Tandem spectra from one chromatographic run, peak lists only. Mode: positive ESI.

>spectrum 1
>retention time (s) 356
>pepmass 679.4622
# ProductMz,I
679.4578,1000
677.0361,80
675.9401,126
667.7220,72
620.9297,69
616.2428,80
601.0306,68
599.7934,69
567.2497,97
548.8100,78
518.0934,83
508.9895,72
508.2453,80
502.7748,118
479.7206,74
424.3600,68
386.7992,68
386.1505,88
372.7800,91
353.0783,80
321.1089,68
303.1123,85
299.1595,71
272.9820,74
238.0650,107
234.9073,86
221.1518,68
213.0768,97
184.0786,71
153.1026,80
140.0757,71
130.9983,88
124.9384,75
115.9818,111
110.0713,80
82.9458,105

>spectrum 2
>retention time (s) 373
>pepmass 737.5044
# ProductMz,I
737.5095,1000
735.7206,108
733.3016,97
689.0062,133
678.6411,95
671.1840,101
650.6562,105
642.3167,112
635.0875,101
630.1528,95
613.0006,114
607.3734,159
596.9979,97
579.1528,127
568.6335,118
556.5727,112
549.2762,99
524.2838,129
503.2255,159
495.8017,120
451.4708,103
438.2059,155
437.2743,95
437.1935,135
421.4947,116
411.2045,105
399.2522,92
354.1776,114
351.9515,129
345.9176,105
325.2365,99
224.9580,146
185.0761,123
184.0723,183
169.0268,105
126.0542,120

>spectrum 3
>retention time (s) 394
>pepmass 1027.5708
# ProductMz,I
944.0198,94
905.0906,96
888.9802,98
779.8193,112
682.5035,94
652.2026,101
623.5772,155
590.3228,98
548.2789,105
546.2805,109
546.2390,160
545.3922,101
542.3881,131
527.3827,109
527.2935,219
526.2959,527
525.2754,302
525.0297,116
524.2729,1000
522.3277,114
521.3423,149
520.3447,116
508.2794,287
503.2917,96
502.2967,309
497.0854,103
481.2353,120
465.2329,96
464.1402,103
463.2156,125
434.2693,88
385.2757,116
281.1476,118
173.1292,107
124.0158,109
104.1063,129

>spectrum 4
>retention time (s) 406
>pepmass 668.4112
# ProductMz,I
666.4529,85
666.3040,74
648.3799,82
633.4011,74
632.3915,107
628.1319,89
588.2811,98
579.1609,66
545.7957,66
544.9833,70
539.2396,111
496.3423,64
467.2069,84
460.2423,77
441.7615,111
411.1995,64
392.9569,90
391.2407,75
387.2718,64
375.1474,69
361.1428,74
354.2108,82
338.0209,87
306.0957,70
287.0577,110
267.1732,75
195.0632,80
186.0713,85
185.0784,62
184.1295,125
184.0740,1000
159.0073,62
156.0086,100
139.0352,79
104.1082,79
93.9999,79

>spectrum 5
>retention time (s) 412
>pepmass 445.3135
# ProductMz,I
445.3122,1000
443.2843,74
442.0087,81
441.1733,62
425.1384,83
419.1591,81
407.2072,102
399.2558,143
391.2216,152
388.9641,83
388.1491,81
386.7874,69
367.2319,67
365.1397,141
362.1489,115
349.1264,113
341.3701,88
305.1510,60
291.9828,60
269.1072,97
254.0845,141
250.1141,104
228.1803,69
208.8643,102
194.0819,76
188.8122,136
185.0778,115
182.8346,88
167.0528,90
159.1429,122
115.9647,109
90.0548,118

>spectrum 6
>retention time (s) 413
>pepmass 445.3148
# ProductMz,I
445.3117,1000
434.9363,129
425.0847,80
419.1790,200
417.2444,110
415.2324,52
404.8475,119
389.9798,54
370.0979,121
365.0562,99
361.2185,58
360.0106,80
358.1723,69
341.1914,95
337.2029,91
327.9914,116
315.7947,91
313.2318,62
285.0239,99
276.0050,121
269.9913,116
249.0429,52
193.0335,78
173.0298,149
167.0089,84
135.1208,93
133.9633,136

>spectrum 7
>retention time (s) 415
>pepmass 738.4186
# ProductMz,I
738.4185,119
736.5020,124
736.4515,93
736.1116,122
705.3954,102
699.1320,126
678.6542,104
670.4074,175
648.4703,89
633.0230,93
623.0300,117
619.0867,106
599.5018,86
592.1487,115
565.8051,137
551.0227,97
544.3470,170
536.2242,84
535.3311,91
509.1675,104
503.1836,133
494.3934,91
478.2536,84
475.3450,97
444.3929,115
425.0880,89
341.0974,133
313.2700,89
277.1786,91
267.1209,104
234.9310,100
219.1074,137
196.9498,100
185.0726,144
184.0746,1000
125.0025,193

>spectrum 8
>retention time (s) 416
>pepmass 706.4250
# ProductMz,I
706.4276,113
688.4155,105
686.4922,109
640.1511,93
609.3580,95
585.1181,125
561.1299,111
560.3062,107
531.1967,101
529.3748,97
488.0413,115
393.2567,103
367.2544,91
348.9775,125
339.2831,99
328.1570,121
328.0706,101
321.2368,103
319.2163,119
316.9367,95
313.2837,97
300.1812,95
284.3129,135
270.1318,107
263.1467,113
245.1496,123
234.1186,97
227.0495,153
197.1315,131
185.0672,131
184.0717,1000
176.0631,99
162.0726,101
153.0730,163
135.0792,115
126.0004,101

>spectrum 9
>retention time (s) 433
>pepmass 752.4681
# ProductMz,I
750.4490,124
737.4428,73
732.4741,94
732.4150,89
697.4285,76
692.3508,73
678.3782,71
663.8716,83
662.4434,123
660.8533,71
658.9996,88
617.3650,76
610.4401,67
607.0560,104
595.3777,88
591.5521,68
575.1328,70
567.4073,88
561.1366,82
524.3712,109
513.0800,80
485.1402,71
480.9678,68
448.3304,82
433.2894,67
414.1328,71
371.1746,123
371.1478,74
365.2014,71
283.1252,104
278.1335,77
237.1403,70
185.0748,253
184.0729,1000
146.0964,89
103.8492,65

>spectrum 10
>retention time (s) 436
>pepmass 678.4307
# ProductMz,I
678.4310,99
676.4161,102
659.2985,58
641.0024,73
639.2852,140
621.2720,73
619.3214,104
618.1396,62
617.3591,66
617.2997,53
581.0056,82
580.2870,56
544.1403,70
503.3281,52
496.3419,57
447.3032,69
398.8749,61
394.1961,83
389.6744,65
387.2179,75
374.1210,65
372.2202,79
361.1965,69
342.3038,75
335.2240,56
325.9503,78
314.2816,73
299.1494,66
233.1285,53
210.9727,70
185.0795,140
184.0742,1000
183.2032,95
135.0841,58
104.0557,65
101.9275,79

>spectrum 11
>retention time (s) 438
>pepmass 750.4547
# ProductMz,I
750.4658,176
741.6849,102
734.5076,124
734.4591,144
716.3047,98
691.0319,91
664.2339,96
662.4216,135
642.9211,162
640.2122,100
634.3760,102
631.6903,107
589.1553,120
556.3755,96
551.3511,93
549.3179,116
491.3367,109
478.3290,102
447.2063,107
385.2683,100
373.2486,151
372.1587,127
366.2727,93
361.2719,109
343.0912,113
293.0164,96
271.1656,91
248.2127,89
240.0968,98
190.0242,160
186.0771,138
185.0744,169
184.0724,1000
131.0666,113
104.1084,140
49.0259,91

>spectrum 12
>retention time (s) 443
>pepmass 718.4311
# ProductMz,I
718.4320,88
660.4439,58
660.3417,67
659.3543,51
644.3339,49
621.7235,52
581.2983,53
576.3962,52
568.3732,46
563.3703,48
526.3208,67
515.3785,52
501.2658,51
443.2557,57
422.6957,47
412.3303,50
395.1679,68
375.2256,46
373.2260,47
372.2665,55
371.1589,114
367.2515,47
323.0465,59
319.2207,64
313.2713,48
300.9781,48
275.0950,45
215.1074,69
213.0134,51
185.0740,76
184.0721,1000
147.0806,56
140.0666,56
134.0166,54
127.0427,64
123.1564,62

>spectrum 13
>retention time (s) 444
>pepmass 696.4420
# ProductMz,I
694.4543,83
662.4734,81
661.4276,119
639.2749,94
613.1979,92
595.2607,86
590.7734,69
578.3019,106
544.1731,80
527.2834,72
521.2798,78
483.3156,78
479.3383,74
457.7141,97
449.1974,94
417.3141,80
407.1235,72
394.9901,69
384.2900,69
360.2529,67
358.0980,113
349.2470,92
331.1353,94
317.0968,81
299.0396,67
284.1259,70
277.0039,86
266.2553,94
236.9931,100
218.0180,105
185.0768,282
184.0744,1000
175.1310,105
157.9417,85
157.1234,203
106.0340,72

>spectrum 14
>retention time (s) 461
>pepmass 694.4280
# ProductMz,I
694.4288,135
692.4080,73
691.4249,65
689.9308,65
599.2932,83
573.9841,82
553.3983,76
553.2580,67
544.9805,65
517.3798,77
511.3746,76
507.4310,85
503.3866,100
465.2384,105
465.0283,74
439.4070,76
439.3419,110
418.0983,88
410.9954,73
401.2570,85
393.3011,82
385.2338,70
355.2487,64
346.2397,116
342.3189,107
341.3255,80
274.1562,65
249.2947,91
228.9832,83
197.0735,82
185.0772,134
184.0737,1000
177.0567,92
150.0877,82
111.0748,71
99.0443,68

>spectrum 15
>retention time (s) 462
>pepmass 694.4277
# ProductMz,I
694.4207,60
669.4075,54
636.3446,58
621.0730,61
601.1228,53
594.3190,70
588.3347,68
533.3660,78
517.3739,49
509.3435,48
492.1693,64
466.3140,54
463.3312,57
447.2983,49
439.3427,76
418.3005,75
401.1803,50
393.2804,51
387.1939,60
376.2655,53
365.2801,65
341.3111,52
301.1223,56
280.1320,48
261.2220,61
229.1511,70
203.2147,62
186.0823,53
185.0750,61
184.1091,126
184.0727,1000
174.0984,74
158.0588,52
121.0671,64
99.0401,54
87.0989,48

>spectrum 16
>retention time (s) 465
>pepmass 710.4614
# ProductMz,I
708.4955,112
707.4872,92
666.6437,47
662.4246,68
660.4232,83
659.1152,43
630.4716,43
618.2528,43
562.3177,63
509.0343,44
508.3842,74
458.0664,44
396.2151,45
367.8645,55
367.3105,42
352.2608,44
341.3076,44
293.1592,55
269.9557,53
266.2841,42
251.1746,46
231.1113,43
222.8994,44
185.0805,159
184.1110,52
184.0739,1000
173.0640,53
162.0778,45
149.1925,48
129.0580,56
124.9962,49
116.8612,47
98.9827,51
83.0835,56
79.0567,47
71.0918,45

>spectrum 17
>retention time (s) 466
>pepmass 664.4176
# ProductMz,I
664.4151,115
661.4166,76
604.3197,55
569.3442,57
562.0255,57
546.3446,49
516.1948,79
501.2649,55
485.3754,50
483.3955,55
479.9339,61
479.3071,48
454.3217,49
446.3112,58
424.1266,53
392.1855,54
372.2122,60
366.3038,65
342.3072,48
321.2422,54
321.0233,62
315.2794,66
249.1279,63
230.9300,56
188.0209,53
186.0770,59
185.0790,111
184.1039,59
184.0721,1000
173.2183,63
149.0954,67
147.0948,48
141.0538,59
139.1597,48
135.0609,78
98.9847,54

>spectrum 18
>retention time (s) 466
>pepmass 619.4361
# ProductMz,I
619.4368,1000
617.5906,124
588.1470,91
576.5576,97
539.9838,95
505.3231,101
497.2497,89
481.3459,110
477.3463,132
437.3030,95
431.1187,89
415.2531,87
412.9999,128
341.2966,107
333.2616,101
329.2493,126
322.2426,99
321.2399,321
320.3150,114
312.0230,122
311.2650,97
295.1434,118
291.2326,91
286.9706,89
274.9066,112
239.1274,136
210.9754,101
200.9570,87
185.0778,105
184.0736,633
165.0854,128
162.0727,91
144.0824,105
136.0514,136
121.1088,120
109.1016,128

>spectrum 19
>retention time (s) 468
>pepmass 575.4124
# ProductMz,I
575.4109,1000
573.3672,97
570.0127,78
521.1470,93
515.2328,109
497.1917,93
439.3293,103
409.2752,64
406.1324,87
405.2218,89
405.1796,76
399.2713,87
399.1959,72
393.2921,83
386.6737,114
339.2868,91
330.1947,91
325.1607,107
291.2303,122
277.1754,153
277.0695,107
268.0612,78
266.2834,68
263.1596,56
249.1559,126
215.0922,120
210.0898,62
205.1091,105
197.1120,66
196.1726,78
189.0716,72
184.0716,83
183.0872,114
146.9790,101
139.1103,76
120.9687,149

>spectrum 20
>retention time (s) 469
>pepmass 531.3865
# ProductMz,I
531.3854,1000
529.3117,76
492.3200,84
490.6894,92
463.2249,88
441.1111,82
430.9788,65
425.2945,59
424.8232,115
392.3552,143
369.8386,55
345.2339,113
333.9990,50
289.1334,107
281.7217,73
277.2122,115
242.2807,143
241.0280,84
234.1069,92
216.8835,55
195.1025,65
157.0311,138
151.0339,103
140.9100,69
115.0206,120
108.9875,134

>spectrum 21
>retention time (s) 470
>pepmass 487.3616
# ProductMz,I
487.3583,1000
485.3715,80
485.2708,58
485.1832,70
484.3516,76
479.3380,78
478.3462,54
423.2187,76
404.4604,90
401.1968,88
375.3909,68
375.2523,58
342.1421,133
328.8349,124
297.2306,116
250.8725,76
249.9603,64
191.0176,114
174.9915,94
163.0156,104
149.0713,116
145.0648,84
135.1187,157
82.0738,102

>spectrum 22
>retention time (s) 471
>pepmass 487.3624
# ProductMz,I
487.3606,1000
449.9604,63
437.1874,56
395.0574,53
387.0462,58
379.8141,44
373.0571,59
364.1459,68
344.7949,58
311.2902,54
295.8411,84
291.2230,76
286.0929,104
233.1801,84
203.1047,59
196.2066,109
184.0735,91
180.9904,61
169.0295,91
155.0002,94
110.9869,44
87.0305,97

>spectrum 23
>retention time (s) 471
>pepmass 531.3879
# ProductMz,I
531.3881,1000
527.3475,62
513.1472,85
505.8157,67
498.0888,82
489.5545,73
472.4651,85
472.2923,73
467.1440,73
411.3017,118
407.3764,100
397.2810,96
379.2332,73
300.1614,118
291.8882,134
279.2883,96
255.1286,134
247.1619,147
242.2859,76
227.1040,140
221.0754,125
211.0249,85
184.1059,145
184.0735,71
161.1380,78
143.1060,105
143.0822,154
140.0737,98
117.0893,67
96.9192,129

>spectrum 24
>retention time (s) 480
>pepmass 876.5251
# ProductMz,I
876.5364,151
874.5768,93
874.5182,104
872.5580,77
860.2181,80
848.5046,86
842.5625,107
818.4570,89
745.5124,80
718.4296,78
714.9333,84
701.5282,83
636.4310,80
613.3453,78
600.5782,73
575.1891,70
524.3683,103
508.4655,80
505.1316,80
497.3478,73
478.3368,89
411.0716,89
363.1638,78
362.3082,68
345.2008,74
345.1195,86
341.3484,73
341.3080,68
310.1581,70
203.1301,74
186.1125,70
185.0726,158
184.0735,1000
163.0766,76
137.0644,90
125.0035,81

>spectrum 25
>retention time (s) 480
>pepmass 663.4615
# ProductMz,I
663.4637,595
661.4197,101
601.3481,114
554.6190,93
546.3732,93
524.3845,83
519.4206,99
473.3250,97
433.2682,87
415.2860,76
391.9341,109
388.8156,93
377.2613,97
358.9787,76
355.2859,107
323.6862,120
317.2666,76
309.0386,101
308.2985,83
285.1218,89
280.1591,95
277.2355,93
250.8380,97
249.1251,112
247.0617,87
232.0070,93
211.1345,116
211.0912,87
206.1157,99
185.0758,83
184.0741,1000
146.9745,105
133.0632,81
99.0462,128
86.0983,97
50.0402,122

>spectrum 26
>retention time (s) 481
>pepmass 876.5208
# ProductMz,I
876.5194,241
873.6169,82
873.5596,84
857.5701,79
832.8381,99
828.9875,90
787.4822,84
781.6581,82
763.4036,82
761.2631,79
722.4730,84
707.4184,117
693.4687,80
657.4932,110
647.8039,80
619.4098,92
507.3672,120
496.3413,80
480.1385,79
478.3330,167
465.3703,112
454.3470,85
401.1486,79
381.1860,79
378.2769,84
367.3613,151
364.1300,102
357.4432,84
204.0828,134
185.0751,259
184.0723,1000
183.9868,79
142.9535,97
107.1030,90
104.1083,100
86.0963,114

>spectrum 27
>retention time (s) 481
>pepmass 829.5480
# ProductMz,I
815.5900,84
814.5627,164
799.3413,115
784.4283,89
775.1084,94
765.4482,87
726.1644,87
708.4890,106
685.4557,92
671.4923,84
666.4589,89
590.4535,92
570.8867,110
494.2267,87
481.3153,84
477.2116,87
449.3904,84
425.2078,137
389.2771,104
360.0599,87
352.2197,94
327.1569,125
317.0113,125
306.7747,115
299.2075,116
283.0107,91
273.2053,125
247.1582,84
233.1754,92
196.0725,82
186.0781,115
184.0729,1000
181.0890,82
158.1214,84
143.0914,91
107.0475,84

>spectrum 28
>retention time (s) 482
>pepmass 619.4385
# ProductMz,I
619.4387,1000
617.3736,126
617.2946,114
599.3605,84
580.9670,93
574.4167,147
573.3446,128
547.7676,117
540.0071,114
537.3267,91
523.2327,121
487.3221,96
481.3525,119
466.3231,128
461.2502,98
458.1900,82
401.2325,112
349.2231,98
339.2836,149
335.2570,91
333.2453,121
304.0028,93
286.1698,124
276.9342,126
264.2769,119
249.1469,147
203.0903,100
185.0671,114
184.1542,82
184.0710,543
176.9930,91
168.0667,128
137.0014,121
128.9948,100
127.1568,117
127.0336,112

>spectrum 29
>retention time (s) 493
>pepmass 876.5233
# ProductMz,I
876.5277,162
863.3461,50
858.5244,125
854.5490,66
812.5251,50
809.3739,70
763.8387,49
719.5650,50
718.4457,50
716.4490,54
704.3917,54
697.4486,50
690.4892,50
672.0549,50
657.5248,50
615.5234,66
600.2909,50
543.2831,52
503.3328,59
496.3377,49
395.1678,59
313.2747,61
286.1936,49
270.9531,55
265.1439,67
255.2999,55
187.1118,53
186.0773,53
185.0746,135
184.0735,1000
176.0661,66
175.0074,61
147.1192,51
124.9986,66
99.0798,92
86.0946,52

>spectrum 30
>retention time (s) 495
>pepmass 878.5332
# ProductMz,I
878.5407,107
876.6042,152
876.5549,124
876.5015,109
874.5634,132
859.5353,94
858.5422,155
857.5957,157
817.4613,109
782.6258,120
735.4506,87
721.3890,104
697.5004,89
662.4111,127
634.4110,160
565.3813,102
555.4943,95
527.0043,115
479.3281,162
366.1205,112
365.1322,94
325.1395,90
262.9117,110
236.9867,92
231.8463,97
203.0676,110
201.1262,97
186.0838,102
185.0757,254
184.1136,92
184.0742,1000
184.0300,102
168.0563,99
165.0574,122
164.9220,132
162.0753,124

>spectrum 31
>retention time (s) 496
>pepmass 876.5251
# ProductMz,I
876.5198,95
874.5884,212
872.5635,129
872.2347,81
861.5593,75
858.5220,113
856.5665,134
820.5052,78
819.4692,116
817.4482,75
792.9368,78
734.4271,90
719.4579,75
707.0618,98
695.3971,99
694.4800,77
689.6403,84
662.3860,89
660.4250,84
646.4493,90
639.2271,84
594.3857,126
588.9818,107
494.2228,77
451.0274,84
433.2142,75
353.8484,96
341.0105,74
319.2275,75
307.1790,75
268.0063,95
186.0744,90
184.0726,1000
157.1208,95
104.9315,86
73.0800,101

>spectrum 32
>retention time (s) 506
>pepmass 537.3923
# ProductMz,I
537.3938,1000
535.3600,73
521.3284,77
506.8608,73
499.2725,90
473.4277,108
459.3431,58
457.3514,92
455.1986,142
449.1624,88
419.1992,100
397.2797,90
371.6712,112
368.2950,106
282.2717,94
270.9851,123
267.0986,104
233.0491,119
232.1366,112
229.2533,73
184.0756,90
181.0621,94
153.1295,125
133.0813,140
113.0948,137
87.0543,148

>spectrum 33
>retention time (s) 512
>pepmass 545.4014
# ProductMz,I
545.4038,1000
543.5482,69
525.3506,64
515.3928,103
505.3292,79
487.3672,77
474.8322,105
470.1397,92
450.2899,101
425.2216,53
418.2004,88
386.3079,111
361.2049,69
351.9374,113
337.2371,88
329.2251,101
318.2097,103
313.1310,51
299.1569,96
297.8038,62
292.9832,62
285.2768,131
265.1541,81
242.2893,94
199.1049,122
184.8864,75
177.0755,113
164.9189,101
109.1061,113

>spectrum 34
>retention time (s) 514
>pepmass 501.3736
# ProductMz,I
501.3753,1000
499.3440,77
485.4059,126
468.1833,73
459.2881,61
446.4791,61
427.1942,88
390.3452,63
385.1705,49
349.2043,110
336.2001,116
335.1293,67
327.1929,83
327.1461,79
309.9302,92
305.2516,104
286.8459,61
277.1325,51
265.1435,104
260.1918,102
259.1667,96
256.1164,81
248.9365,136
232.0793,79
205.0409,90
198.9864,124
185.1210,112
176.0659,118
173.0822,114
164.9322,83
159.1028,81
150.9775,83
140.0710,96
131.0710,77
88.0476,92

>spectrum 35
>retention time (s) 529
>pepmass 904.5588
# ProductMz,I
904.5569,158
901.3640,76
894.2167,80
887.5578,150
886.5383,120
876.5433,81
850.8045,74
788.4539,70
712.4636,70
676.3903,69
647.4808,78
607.3096,70
526.3340,74
524.3657,73
512.1835,76
477.4162,94
462.1943,94
393.1548,70
390.3024,74
382.0096,67
366.1511,108
366.1207,70
364.1834,76
363.2167,67
339.3020,77
337.2728,78
337.2437,74
313.2710,129
275.0486,73
263.1955,70
245.0162,105
184.0723,1000
158.1140,102
145.0983,88
136.0446,70
116.0119,98

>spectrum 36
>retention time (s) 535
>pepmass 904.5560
# ProductMz,I
904.5501,191
900.6166,114
900.5414,104
888.3222,114
887.5442,179
866.6180,104
846.5872,98
808.6408,96
791.4357,100
734.4581,100
721.5003,146
703.4128,146
645.4767,146
627.5345,104
625.3007,89
608.2544,91
580.0035,91
549.3544,104
537.3987,187
530.3448,100
517.2426,89
492.9015,104
492.4161,104
447.2141,121
433.2590,96
355.2365,94
329.2093,89
321.0729,94
314.2776,106
275.0877,123
198.1068,94
186.0739,112
185.0786,198
184.0736,1000
155.0072,106
87.0432,102

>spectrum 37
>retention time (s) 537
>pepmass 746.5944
# ProductMz,I
746.5974,324
744.5821,90
742.7281,110
695.6467,92
607.5626,115
606.5534,90
605.5367,285
604.5271,124
603.5515,117
508.4055,104
487.1584,132
473.1461,124
463.2278,86
459.9777,151
393.9976,101
392.0390,88
366.1310,101
363.2460,108
361.2710,96
341.2922,86
314.2631,104
279.0513,117
265.2530,94
264.2310,94
209.1340,90
201.0016,106
190.9400,88
185.0720,90
184.0722,1000
181.9510,106
175.1488,96
164.2076,86
135.0975,96
126.0538,101
123.8759,92
121.9676,108

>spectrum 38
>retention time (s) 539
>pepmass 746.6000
# ProductMz,I
746.5941,149
740.4879,122
700.9372,122
685.5031,116
664.4175,100
662.3593,118
611.2487,125
606.5574,138
605.6393,118
605.5564,183
603.5327,91
601.3566,125
575.4931,91
560.5085,94
556.8578,120
467.3661,114
451.3855,145
438.2009,98
433.1224,105
399.3071,102
349.2709,169
342.2922,125
296.1617,98
267.1409,122
238.1139,116
185.0784,185
184.0738,1000
173.0821,160
169.0600,116
164.9190,100
151.0556,94
138.0713,140
124.9983,114
109.1181,145
87.0970,107
86.0999,143

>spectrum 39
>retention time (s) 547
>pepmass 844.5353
# ProductMz,I
844.5390,186
841.5898,57
786.4967,57
783.4948,69
783.4503,70
728.4442,85
686.4561,97
685.4634,90
684.4543,170
680.3931,52
675.6312,51
669.4708,55
665.0035,52
663.4481,87
659.4776,51
594.7663,56
588.4180,53
538.3969,56
479.3732,67
470.2382,55
410.2139,78
370.3513,51
363.2928,53
344.7579,60
323.1931,53
310.1794,56
300.2888,56
227.1849,57
198.1577,55
186.0773,72
185.0766,76
184.1058,61
184.0731,1000
121.9461,67
117.0893,52
86.1075,53

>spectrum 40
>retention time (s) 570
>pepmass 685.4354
# ProductMz,I
685.4352,1000
683.4304,87
682.4772,59
682.3889,63
649.7476,60
644.5996,59
624.2820,87
556.3840,90
554.4071,81
554.3369,62
553.3271,65
552.3358,59
551.3456,83
531.3890,66
519.1431,74
498.4023,63
496.2568,66
494.3456,107
469.8490,59
440.1922,65
419.8385,92
406.3568,69
390.3174,78
385.3324,78
369.2188,74
361.3016,89
349.9399,59
317.1278,65
303.9365,68
292.8561,72
276.1635,75
233.1736,71
227.1333,63
210.1214,92
184.8883,57
184.0757,78

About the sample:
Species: Mus musculus
Acquired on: maXis
Extract: methanol-water (1:1)
Sex: female
Method: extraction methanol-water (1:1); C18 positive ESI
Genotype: germ free
Health: healthy
Title: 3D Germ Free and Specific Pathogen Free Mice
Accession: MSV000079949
